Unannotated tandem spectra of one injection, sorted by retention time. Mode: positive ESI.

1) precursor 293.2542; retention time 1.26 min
#,mass,Height
1,98.0963,30.32
2,118.0496,26.44
3,158.1237,28.39
4,160.1340,100.00
5,161.1308,25.81
6,166.0893,32.25
7,179.0645,25.81
8,181.0647,27.10
9,183.0975,43.87
10,205.9843,32.91
11,220.1907,32.25
12,239.9917,28.39
13,275.2144,26.44
14,291.1502,31.62

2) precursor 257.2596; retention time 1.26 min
#,mass,Height
1,123.0839,68.06
2,124.0860,76.59
3,159.0912,59.57
4,163.0793,74.44
5,197.0772,76.59
6,206.9251,12.76
7,214.9511,48.92
8,218.9993,100.00
9,219.2085,93.62
10,223.9809,93.62
11,224.0911,70.22
12,232.0066,80.86
13,238.0473,78.71
14,239.1447,44.66

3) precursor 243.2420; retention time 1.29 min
#,mass,Height
1,129.0900,49.51
2,132.1033,48.54
3,136.0412,47.58
4,157.0918,40.77
5,181.0940,33.01
6,183.1039,100.00
7,183.1566,10.68
8,189.1516,26.22
9,201.9202,8.74
10,203.1531,46.61
11,209.0402,19.42
12,223.0465,40.77
13,237.1208,48.54
14,241.0997,43.70

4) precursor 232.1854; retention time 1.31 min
#,mass,Height
1,79.9017,78.61
2,102.9483,87.54
3,128.9521,75.02
4,131.0896,89.30
5,143.0247,100.00
6,144.9518,91.12
7,146.9714,91.12
8,174.0063,83.95
9,184.1220,92.88
10,190.9650,73.26
11,199.1190,75.02
12,216.1401,73.26
13,223.0940,92.88
14,230.0916,78.61

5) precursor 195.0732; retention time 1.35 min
#,mass,Height
1,106.0219,48.55
2,107.0510,49.51
3,133.0887,51.45
4,136.0739,100.00
5,137.0761,45.63
6,146.9931,45.63
7,147.0703,52.43
8,151.9515,51.45
9,154.9838,51.45
10,174.9956,69.92
11,176.9641,51.45
12,177.0093,44.65
13,179.1070,51.45
14,192.9945,89.30

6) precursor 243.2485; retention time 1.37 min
#,mass,Height
1,128.9498,15.15
2,134.9432,39.40
3,145.9839,37.38
4,147.1186,21.22
5,151.0574,45.46
6,162.9979,29.30
7,170.9745,100.00
8,179.8829,50.49
9,183.0973,47.49
10,193.0829,51.51
11,209.1610,35.35
12,229.1237,43.43

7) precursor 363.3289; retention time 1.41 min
#,mass,Height
1,131.0531,84.62
2,139.1129,9.61
3,173.8068,75.00
4,199.0627,75.00
5,200.1199,82.71
6,204.0838,100.00
7,281.8465,82.71
8,304.1304,86.52
9,313.1187,51.90
10,339.1587,59.62
11,345.1736,69.24

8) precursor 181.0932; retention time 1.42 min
#,mass,Height
1,96.0180,40.37
2,97.9692,99.10
3,106.9028,44.04
4,124.0504,46.77
5,137.1063,40.37
6,141.9572,100.00
7,142.9580,38.53
8,149.0535,37.61
9,153.0130,51.39
10,159.9682,36.69
11,164.9805,40.37
12,165.0913,67.92
13,166.0481,45.88
14,174.0535,49.55

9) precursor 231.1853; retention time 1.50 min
#,mass,Height
1,116.0729,35.40
2,120.0275,26.98
3,128.9521,28.10
4,141.0963,28.10
5,151.0427,27.54
6,185.1674,26.98
7,187.1071,29.22
8,188.0720,29.79
9,189.9324,28.10
10,192.9198,27.54
11,199.0095,30.91
12,215.2107,37.08
13,229.0833,100.00
14,229.2201,36.52

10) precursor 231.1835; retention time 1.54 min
#,mass,Height
1,109.0701,22.44
2,132.1035,23.41
3,136.0760,29.76
4,144.9566,60.01
5,173.1280,21.46
6,177.9981,25.85
7,183.0004,21.95
8,189.1269,22.44
9,195.0707,21.95
10,197.1190,23.90
11,203.0046,22.44
12,203.1748,24.88
13,217.1448,29.27
14,229.0872,100.00

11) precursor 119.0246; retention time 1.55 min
#,mass,Height
1,98.9555,92.14
2,114.9735,100.00

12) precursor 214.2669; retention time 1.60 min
#,mass,Height
1,140.0487,79.98
2,170.0441,100.00
3,195.1302,83.35
4,196.1199,73.34
5,197.1150,71.68
6,197.1525,51.66

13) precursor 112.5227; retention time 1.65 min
#,mass,Height
1,93.3073,68.76
2,110.9777,100.00

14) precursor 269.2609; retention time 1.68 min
#,mass,Height
1,95.0843,32.98
2,136.9176,30.93
3,157.9884,48.46
4,158.9630,32.98
5,181.0323,35.06
6,209.0802,65.97
7,225.0660,51.56
8,228.9970,44.34
9,229.2108,44.34
10,229.2380,41.24
11,230.9526,41.24
12,233.2325,37.11
13,267.1175,31.96
14,267.1620,100.00

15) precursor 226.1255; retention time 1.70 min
#,mass,Height
1,110.9528,50.00
2,141.0940,62.81
3,145.9238,71.81
4,147.1186,58.99
5,157.9910,48.72
6,161.0145,55.14
7,164.2146,62.81
8,166.9829,56.42
9,181.1018,58.99
10,182.9843,52.57
11,185.9900,53.85
12,186.9574,53.85
13,209.1489,53.85
14,224.0969,100.00

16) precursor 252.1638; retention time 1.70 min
#,mass,Height
1,94.0509,10.35
2,97.0720,89.65
3,98.0962,51.71
4,124.0771,62.06
5,177.9875,100.00
6,180.0778,67.24
7,181.1636,58.64
8,190.1025,44.82
9,195.0068,84.47
10,195.0541,27.59
11,195.1041,93.12
12,205.0769,74.12
13,208.0745,46.56
14,222.1142,65.53

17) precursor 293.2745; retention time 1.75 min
#,mass,Height
1,103.0573,32.89
2,109.0928,33.57
3,120.0829,28.76
4,123.0458,32.89
5,136.0758,34.25
6,160.1334,100.00
7,161.0648,42.46
8,164.0410,30.81
9,166.0864,32.20
10,194.0046,30.13
11,231.0704,39.72
12,234.0232,33.57
13,253.0636,31.52
14,278.1002,32.89

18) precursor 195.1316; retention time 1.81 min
#,mass,Height
1,133.1001,69.05
2,148.9879,79.95
3,152.9465,67.25
4,154.9998,94.49
5,174.9973,74.52
6,176.0255,34.52
7,179.0643,18.17
8,179.1016,61.78
9,192.9811,100.00

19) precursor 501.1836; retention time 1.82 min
#,mass,Height
1,181.0805,69.26
2,206.7989,9.23
3,233.9899,15.39
4,291.0887,70.80
5,336.9340,72.31
6,365.0133,53.87
7,394.8606,44.62
8,397.8836,50.77
9,402.2698,100.00
10,439.9878,55.41
11,441.2922,49.23

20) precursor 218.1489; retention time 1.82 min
#,mass,Height
1,99.0485,100.00
2,127.9731,64.27
3,132.0758,92.87
4,132.9807,87.46
5,142.0624,96.43
6,144.0928,64.27
7,157.0842,82.11
8,159.1010,91.08
9,171.9777,82.11
10,173.1200,94.65
11,174.9915,71.40
12,199.0880,76.75
13,200.1311,89.30
14,201.1120,73.19

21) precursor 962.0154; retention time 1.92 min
#,mass,Height
1,114.1065,20.56
2,279.0735,23.33
3,299.1395,26.12
4,397.2208,21.11
5,479.2121,18.88
6,618.9599,32.23
7,665.1322,18.88
8,687.6195,26.12
9,837.0711,18.33
10,877.5714,21.67
11,896.7226,20.00
12,938.0391,17.22
13,951.9935,22.78
14,959.9678,100.00

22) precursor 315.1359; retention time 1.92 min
#,mass,Height
1,99.0821,68.95
2,102.0919,100.00
3,120.0906,98.29
4,168.9946,89.65
5,193.1104,65.53
6,221.0239,63.77
7,242.9973,74.12
8,253.1492,68.95
9,257.2661,62.06
10,264.0905,77.59
11,281.1819,60.35
12,299.0809,60.35
13,313.1185,63.77
14,313.1467,82.76

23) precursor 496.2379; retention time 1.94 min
#,mass,Height
1,185.0844,100.00
2,186.0795,32.23
3,194.0630,24.34
4,240.9358,30.27
5,279.0604,32.23
6,281.1154,26.98
7,311.1006,22.36
8,347.1444,52.64
9,348.1341,34.20
10,402.9850,21.06
11,407.2227,28.30
12,434.0180,25.66
13,435.0385,29.61
14,440.0129,29.61

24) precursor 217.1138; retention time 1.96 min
#,mass,Height
1,119.0158,54.21
2,119.0918,62.63
3,128.9905,55.40
4,135.0796,49.40
5,144.0788,100.00
6,156.9696,49.40
7,165.0956,46.99
8,166.9341,46.99
9,172.1344,62.63
10,173.1175,59.01
11,183.1021,51.79
12,184.1058,53.01
13,187.1725,53.01
14,201.0077,68.66

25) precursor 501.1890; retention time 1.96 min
#,mass,Height
1,111.9971,73.99
2,137.0574,63.98
3,229.0032,57.98
4,238.9538,75.97
5,272.8588,66.00
6,273.1119,67.99
7,274.9568,59.97
8,300.8391,95.95
9,303.1215,61.99
10,320.0233,63.98
11,354.0445,83.95
12,363.0429,85.98
13,441.2998,53.97
14,464.3093,100.00

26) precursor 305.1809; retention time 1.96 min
#,mass,Height
1,101.0611,41.60
2,105.0345,36.01
3,122.0373,53.61
4,137.0592,100.00
5,179.0404,40.80
6,179.0750,48.00
7,211.0995,47.19
8,241.0038,36.01
9,259.0667,36.01
10,259.2621,40.80
11,263.0021,36.79
12,264.1620,42.41
13,271.0275,37.60
14,286.2471,37.60

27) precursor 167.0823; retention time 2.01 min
#,mass,Height
1,93.8676,46.75
2,109.0284,48.05
3,109.1032,33.76
4,111.0051,100.00
5,137.0247,45.46
6,139.0894,54.54
7,141.0591,81.84
8,144.9636,68.85
9,149.0072,38.96
10,149.9610,38.96

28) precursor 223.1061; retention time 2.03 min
#,mass,Height
1,99.0802,75.42
2,100.9910,73.78
3,107.0098,72.13
4,153.1040,70.48
5,153.9720,68.83
6,163.1019,73.78
7,179.0323,83.62
8,180.9760,77.03
9,193.0441,100.00
10,203.0807,90.16
11,204.9628,78.67
12,205.0881,70.48
13,217.0889,72.13
14,221.0831,81.97

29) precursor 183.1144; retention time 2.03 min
#,mass,Height
1,109.0700,35.11
2,118.9375,29.81
3,124.0859,32.45
4,125.0609,25.17
5,128.9836,26.49
6,140.9473,28.47
7,141.9627,100.00
8,153.0470,54.30
9,159.9656,25.83
10,163.9901,24.50
11,165.0877,83.45
12,167.0677,27.15
13,173.0650,31.79
14,181.0896,43.70

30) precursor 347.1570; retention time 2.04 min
#,mass,Height
1,93.9061,22.18
2,110.0365,18.54
3,125.0609,20.17
4,139.0471,18.54
5,153.0607,25.81
6,154.0623,19.36
7,170.0596,35.47
8,185.0804,100.00
9,190.9264,18.14
10,218.0576,18.14
11,255.0971,19.76
12,280.0851,27.42
13,290.9732,18.96
14,320.1904,23.79

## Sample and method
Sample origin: Homo sapiens
Instrument: maXis
Material: skin swab
Extract: ethanol-water (1:1)
Clinical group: healthy
Method: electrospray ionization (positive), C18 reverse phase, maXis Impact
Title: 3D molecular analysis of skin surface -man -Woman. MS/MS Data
